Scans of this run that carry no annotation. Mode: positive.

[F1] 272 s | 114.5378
x <- c(87.0654, 97.9529)
i <- c(100, 90)

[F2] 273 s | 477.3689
x <- c(123.1103, 209.0479, 242.7615, 250.1204, 250.1779, 251.1808, 392.2167, 444.3253, 446.9957, 460.5356)
i <- c(11, 11, 10, 10, 100, 30, 11, 17, 10, 10)

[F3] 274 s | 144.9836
x <- c(97.9883, 103.9511, 104.0090, 112.0078, 121.9642, 122.0161, 125.9891, 128.0220, 133.9651, 144.9807)
i <- c(38, 25, 32, 28, 100, 35, 35, 9, 33, 79)

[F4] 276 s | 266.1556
x <- c(170.9645, 208.1032, 216.9636, 233.1990, 242.9510, 250.1770)
i <- c(100, 69, 51, 82, 71, 75)

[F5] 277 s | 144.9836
x <- c(84.9571, 103.9613, 104.0080, 121.9645, 122.0172, 122.0402, 123.9636, 131.9585, 144.9811)
i <- c(21, 33, 29, 100, 43, 48, 28, 65, 60)

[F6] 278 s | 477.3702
x <- c(191.1069, 250.1771, 251.1974, 263.1217, 274.0699, 289.0867, 327.8911, 341.1312, 451.9207, 455.5387)
i <- c(51, 100, 51, 41, 44, 38, 50, 38, 41, 38)

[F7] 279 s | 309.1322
x <- c(98.1064, 155.1047, 176.8786, 230.9443, 251.1373, 263.1924, 264.0869, 292.1957, 295.8208, 309.1317)
i <- c(11, 11, 17, 16, 10, 13, 12, 11, 13, 100)

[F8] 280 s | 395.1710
x <- c(121.0601, 143.0909, 182.0824, 200.1048, 264.2941, 335.1772, 353.2826, 370.7949, 374.1074, 395.1663)
i <- c(26, 27, 30, 23, 25, 25, 28, 28, 33, 100)

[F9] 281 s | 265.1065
x <- c(187.1440, 200.0573, 228.0645, 237.1059, 239.9718, 241.0699, 246.1452, 252.9471, 256.0883, 265.1052)
i <- c(10, 12, 15, 15, 11, 12, 8, 18, 11, 100)

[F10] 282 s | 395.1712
x <- c(125.0980, 173.1508, 183.0636, 276.9324, 285.1678, 303.1907, 309.1310, 314.1376, 329.2364, 392.2490)
i <- c(94, 87, 65, 78, 62, 73, 76, 68, 65, 100)

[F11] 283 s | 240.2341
x <- c(79.9693, 141.8471, 158.0791, 173.0041, 199.1215, 200.0656, 240.2343)
i <- c(11, 17, 13, 17, 7, 9, 100)

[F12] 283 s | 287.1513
x <- c(113.0601, 114.0662, 120.0491, 234.8022, 240.2370, 241.2314, 242.2353, 271.1912, 285.1340, 285.2843)
i <- c(100, 33, 40, 25, 55, 31, 27, 36, 40, 36)

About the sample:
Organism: Homo sapiens
Instrument: maXis
Clinical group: healthy
Extract: ethanol-water (1:1)
Method: C18 reverse phase, ESI positive, maXis
Material: hand skin swab
Study: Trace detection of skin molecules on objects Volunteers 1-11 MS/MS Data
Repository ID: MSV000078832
